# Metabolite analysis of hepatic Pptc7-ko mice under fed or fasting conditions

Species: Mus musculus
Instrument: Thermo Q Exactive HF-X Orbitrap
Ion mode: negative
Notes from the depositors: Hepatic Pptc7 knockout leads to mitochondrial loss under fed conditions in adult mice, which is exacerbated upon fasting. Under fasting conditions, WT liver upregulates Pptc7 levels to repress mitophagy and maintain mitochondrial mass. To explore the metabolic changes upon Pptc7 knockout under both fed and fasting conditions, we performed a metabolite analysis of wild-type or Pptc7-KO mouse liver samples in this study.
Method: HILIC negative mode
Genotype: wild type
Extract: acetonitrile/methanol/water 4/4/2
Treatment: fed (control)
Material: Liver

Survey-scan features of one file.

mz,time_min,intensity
512.6572,9.81,1.6e6
524.6573,9.81,1.5e6
223.7982,9.81,1.1e6
174.4573,9.82,8.1e5
175.5942,9.82,7.8e5
511.6484,9.82,7.0e5
140.9854,9.82,6.9e5
175.0666,9.83,2.9e6
102.0552,9.83,4.3e6
116.0245,9.83,1.4e6
212.8345,9.83,1.4e6
257.0280,9.83,1.1e6
88.0395,9.83,1.1e6
499.6498,9.83,7.9e5
175.1725,9.84,5.4e6
487.6500,9.84,1.5e6
99.0079,9.84,1.4e6
174.0165,9.84,8.0e5
270.1019,9.84,6.5e5
174.9827,9.85,3.1e6
486.6422,9.86,2.7e6
492.6424,9.86,1.2e6
330.9798,9.86,8.4e5
216.8301,9.86,6.7e5
113.0236,9.87,2.7e6
234.9913,9.87,8.0e5
351.0571,9.88,3.6e6
253.0022,9.88,2.7e6
214.8325,9.88,1.5e6
260.0025,9.88,1.2e6
274.9502,9.88,9.7e5
258.9861,9.88,8.0e5
373.0391,9.88,6.6e5
116.9336,9.89,1.6e6
485.6344,9.89,1.4e6
221.8003,9.89,7.5e5
151.0175,9.89,7.2e5
473.6345,9.89,6.8e5
514.2848,9.89,6.5e5
267.1087,9.90,2.5e6
309.0586,9.90,7.7e5
259.1300,9.91,2.1e6
293.8912,9.91,8.7e5
371.0834,9.91,8.2e5
430.8357,9.91,8.1e5
472.6263,9.92,7.5e5
280.0288,9.93,5.1e6
310.9023,9.93,4.7e6
292.8917,9.93,4.2e6
370.8689,9.93,3.2e6
233.9241,9.93,2.3e6
234.9215,9.93,1.5e6
311.9017,9.93,8.5e5
305.0451,9.93,8.2e5
392.9079,9.93,7.0e5
312.8989,9.93,6.6e5
208.9343,9.94,4.1e6
286.9122,9.94,1.6e6
314.9303,9.94,1.5e6
242.0518,9.94,1.1e6
288.9091,9.94,7.1e5
167.9312,9.95,8.3e5
327.0465,9.95,8.0e5
132.8671,9.95,2.0e6
177.0399,9.95,8.4e5
158.9385,9.96,2.8e6
230.9968,9.96,8.7e5
161.9129,9.96,8.3e5
784.1511,9.97,4.7e6
134.8939,9.97,3.8e6
391.5718,9.97,2.3e6
272.8834,9.97,1.9e6
336.8989,9.97,1.2e6
136.8909,9.97,1.2e6
195.9054,9.97,1.0e6
806.1332,9.97,1.0e6
315.9273,9.97,1.0e6
586.0964,9.97,7.3e5
84.9503,9.98,2.4e6
147.0291,9.98,1.2e6
236.9530,9.98,1.1e6
237.9503,9.98,9.2e5
116.0246,9.99,1.4e6
173.9570,10.00,3.6e6
174.9542,10.00,2.5e6
210.9313,10.00,1.6e6
155.9462,10.00,7.2e5
391.9086,10.01,2.6e6
96.9753,10.02,1.0e6
144.0659,10.02,6.4e5
208.9847,10.03,2.1e6
375.9501,10.04,4.5e6
453.9276,10.04,2.0e6
491.0950,10.04,1.4e6
151.0119,10.04,1.4e6
135.9443,10.04,1.1e6
159.0768,10.04,7.5e5
378.0975,10.04,7.0e5
531.9050,10.04,6.7e5
124.0947,10.05,2.7e6
155.0455,10.05,9.2e5
193.0350,10.06,1.2e6
206.0102,10.07,5.8e6
297.9727,10.07,5.1e6
303.0328,10.07,1.8e6
306.0404,10.07,7.1e5
165.0398,10.07,3.2e6
305.0816,10.07,1.9e6
411.9838,10.07,8.0e5
299.9691,10.07,6.4e5
281.9967,10.08,1.4e6
181.0284,10.08,9.0e5
626.0632,10.08,7.8e5
123.3702,10.08,7.4e5
419.9572,10.08,7.3e5
260.0235,10.08,7.0e5
251.0260,10.09,1.3e6
187.0027,10.09,1.1e6
521.0342,10.09,9.2e5
286.9781,10.09,8.5e5
876.0927,10.09,7.7e5
346.9902,10.09,7.6e5
999.1104,10.09,6.6e5
124.4179,10.10,1.5e6
81.9522,10.11,4.9e6
106.9800,10.11,2.8e6
123.3028,10.11,8.4e5
126.0932,10.11,7.2e5
624.0670,10.12,3.6e6
749.0818,10.12,3.3e6
150.0223,10.12,3.2e6
874.0966,10.12,2.5e6
124.3452,10.12,2.3e6
111.9463,10.12,1.2e6
223.9326,10.12,1.0e6
123.5955,10.12,9.1e5
374.0370,10.12,8.9e5
125.9101,10.12,8.4e5
80.9558,10.12,7.8e5
123.3710,10.12,7.5e5
248.7662,10.12,7.4e5
124.7168,10.12,7.4e5
81.9607,10.12,7.1e5
123.6681,10.13,2.2e6
124.3469,10.13,2.1e6
273.0001,10.13,1.2e6
123.6704,10.13,1.1e6
473.1022,10.14,5.3e6
433.1137,10.14,6.6e5
119.9752,10.15,1.1e6
452.1383,10.15,9.7e5
330.1308,10.16,2.8e6
125.8993,10.16,1.2e6
661.1047,10.16,9.2e5
431.5868,10.16,7.0e5
411.0752,10.17,4.2e6
314.0998,10.17,2.9e6
433.0571,10.17,2.1e6
347.6674,10.17,1.2e6
308.0988,10.17,1.1e6
330.0771,10.17,8.2e5
231.9921,10.17,8.0e5
296.0890,10.17,7.4e5
158.9384,10.18,2.3e6
161.9130,10.18,1.5e6
131.0342,10.19,2.3e6
191.0193,10.19,1.9e6
264.0409,10.19,1.3e6
147.0291,10.19,1.3e6
365.0190,10.19,1.1e6
135.9702,10.19,1.1e6
137.9858,10.19,1.1e6
591.0547,10.19,9.2e5
135.8940,10.19,9.0e5
286.3800,10.19,7.3e5
142.9978,10.19,6.6e5
594.0629,10.19,3.4e6
305.0451,10.19,2.7e6
285.7467,10.19,2.4e6
295.0606,10.19,1.7e6
365.1353,10.19,1.1e6
258.0618,10.19,6.4e5
573.1270,10.20,5.6e6
368.0635,10.20,3.1e6
136.8908,10.20,2.2e6
136.0066,10.20,1.9e6
286.3699,10.20,1.7e6
595.1104,10.20,1.6e6
80.9643,10.20,1.4e6
194.9964,10.20,1.4e6
577.6895,10.20,1.2e6
111.9463,10.20,1.2e6
468.0118,10.20,8.3e5
390.0343,10.20,8.2e5
192.9110,10.20,7.1e5
176.0276,10.20,6.7e5
241.0118,10.21,3.5e6
133.0135,10.21,1.7e6
117.9279,10.21,1.0e6
308.0428,10.21,7.7e5
248.9734,10.21,6.9e5
538.0037,10.22,1.2e6
130.0499,10.22,8.7e5
460.0261,10.22,8.7e5
135.9443,10.23,1.2e6
558.0647,10.23,9.4e5
378.1046,10.23,6.7e5
156.9902,10.24,2.2e6
114.9354,10.24,1.9e6
337.0780,10.24,1.5e6
424.5798,10.24,1.3e6
540.0545,10.24,6.9e5
132.8671,10.24,6.4e5
254.0155,10.25,3.4e6
375.9502,10.25,1.9e6
208.9847,10.25,1.7e6
469.8859,10.25,1.3e6
430.8359,10.25,1.0e6
453.9278,10.25,9.3e5
320.0737,10.25,6.8e5
143.9907,10.25,6.6e5
193.0350,10.26,2.8e6
311.9019,10.26,1.2e6
312.8989,10.26,7.9e5
508.8132,10.26,6.9e5
130.0502,10.28,5.8e6
103.0028,10.28,7.7e5
356.0595,10.29,1.1e6
306.0769,10.30,1.1e6
168.9806,10.30,7.7e5
154.8760,10.31,7.8e5
245.1143,10.31,3.9e6
272.8835,10.31,2.7e6
686.1003,10.31,1.8e6
173.0926,10.31,1.5e6
331.5554,10.31,1.4e6
159.0292,10.31,1.0e6
347.0752,10.31,8.5e5
99.0442,10.31,8.1e5
376.1365,10.32,5.8e6
417.5717,10.32,5.6e6
267.0724,10.32,3.2e6
265.0832,10.32,1.8e6
200.0536,10.32,9.6e5
127.0505,10.32,6.4e5
74.0237,10.33,2.9e6
136.0066,10.33,2.0e6
292.0165,10.33,1.8e6
237.9503,10.33,1.5e6
325.0780,10.33,1.2e6
167.9311,10.35,7.6e5
142.9979,10.36,9.0e5
262.0058,10.37,4.5e6
246.0296,10.37,1.6e6
102.0551,10.37,1.6e6
331.0207,10.37,1.1e6
276.9318,10.37,7.7e5
280.0288,10.37,7.1e5
199.0696,10.38,1.6e6
155.0455,10.38,8.1e5
236.9530,10.39,2.1e6
351.0571,10.40,1.2e6
346.1259,10.40,7.3e5
336.8989,10.41,2.7e6
426.0131,10.41,2.4e6
315.9273,10.41,1.8e6
413.0808,10.41,1.3e6
288.1091,10.41,1.2e6
373.8979,10.41,9.2e5
159.0656,10.41,6.8e5
391.9087,10.42,5.5e6
314.9306,10.42,3.0e6
136.9904,10.42,1.5e6
244.0827,10.42,1.1e6
295.9205,10.42,1.0e6
116.0345,10.42,9.3e5
410.5638,10.42,9.3e5
218.0109,10.42,7.4e5
143.9907,10.42,7.3e5
579.0641,10.42,7.1e5
111.9463,10.43,3.8e6
347.1033,10.45,3.2e6
116.0246,10.45,1.3e6
405.1084,10.45,1.2e6
342.0744,10.45,9.8e5
112.0507,10.45,8.2e5
267.0723,10.45,7.6e5
377.0859,10.46,1.1e6
341.1090,10.46,7.7e5
154.9652,10.47,1.4e6
304.0277,10.47,1.3e6
212.0650,10.47,1.3e6
514.2850,10.47,7.1e5
246.0984,10.48,1.4e6
112.0508,10.48,1.3e6
221.0665,10.48,1.1e6
307.1149,10.48,1.1e6
152.9857,10.49,1.3e6
143.0342,10.49,7.3e5
233.9781,10.49,6.8e5
136.0325,10.49,6.7e5
174.9540,10.50,3.8e6
233.9242,10.50,3.3e6
202.0718,10.50,2.9e6
207.0143,10.50,2.6e6
210.9313,10.50,2.5e6
234.9215,10.50,2.2e6
96.9753,10.50,1.6e6
363.0984,10.50,8.6e5
130.9565,10.50,7.3e5
209.9339,10.50,6.7e5
370.8690,10.51,5.4e6
173.9570,10.51,5.2e6
292.9461,10.51,2.9e6
286.9122,10.51,2.6e6
311.9018,10.51,1.6e6
430.8359,10.51,1.5e6
293.8913,10.51,1.5e6
91.0292,10.51,1.3e6
288.9091,10.51,1.1e6
165.0188,10.51,1.0e6
294.8882,10.51,1.0e6
508.8131,10.51,9.3e5
245.0779,10.51,8.2e5
335.9026,10.51,6.4e5
114.0552,10.52,1.1e6
312.8989,10.52,1.0e6
378.0981,10.52,9.4e5
412.8252,10.53,6.5e5
382.0752,10.53,4.8e6
119.0227,10.53,3.1e6
396.8655,10.53,6.4e5
111.9464,10.54,3.1e6
116.0246,10.54,1.3e6
201.9966,10.54,1.3e6
216.9444,10.54,1.2e6
290.9848,10.54,9.2e5
144.0659,10.55,1.7e6
199.0221,10.55,1.6e6
414.5470,10.55,1.2e6
257.0280,10.55,7.6e5
302.0995,10.55,6.5e5
335.0752,10.56,2.1e6
171.0770,10.56,1.7e6
227.0229,10.56,1.5e6
518.1002,10.56,9.6e5
382.1006,10.56,9.2e5
808.1206,10.56,8.6e5
231.0986,10.57,1.3e6
278.0131,10.57,7.1e5
150.0336,10.58,1.5e6
242.0518,10.59,2.0e6
291.0772,10.59,1.8e6
346.1080,10.59,1.5e6
215.0326,10.59,1.5e6
169.0072,10.59,1.1e6
376.1017,10.60,3.1e6
457.1703,10.60,1.4e6
318.0767,10.60,8.5e5
192.0510,10.60,7.2e5
87.0078,10.61,2.6e6
130.0502,10.61,1.8e6
113.0236,10.61,1.6e6
260.0778,10.61,1.1e6
168.9806,10.61,1.0e6
116.0458,10.61,7.7e5
111.9464,10.62,3.1e6
281.9779,10.62,2.9e6
337.0781,10.62,2.2e6
310.1023,10.62,1.5e6
321.0495,10.62,1.1e6
399.0270,10.62,8.7e5
110.0074,10.62,7.9e5
88.9871,10.62,7.5e5
314.0651,10.62,7.2e5
148.9907,10.62,6.7e5
251.0037,10.63,5.0e6
207.0143,10.63,4.6e6
195.9055,10.63,3.9e6
560.0791,10.63,3.7e6
103.0392,10.63,3.4e6
392.5658,10.63,2.9e6
305.0451,10.63,2.6e6
580.0472,10.63,2.6e6
191.0194,10.63,2.2e6
75.0078,10.63,2.0e6
388.0460,10.63,1.9e6
328.9813,10.63,1.8e6
636.0427,10.63,1.7e6
348.0874,10.63,1.6e6
270.1098,10.63,1.5e6
192.9111,10.63,1.4e6
378.0976,10.63,1.3e6
115.0029,10.63,1.2e6
254.9818,10.63,1.2e6
506.0585,10.63,9.4e5
196.9032,10.63,9.3e5
514.2856,10.63,7.2e5
209.0301,10.63,6.8e5
628.0572,10.64,5.1e6
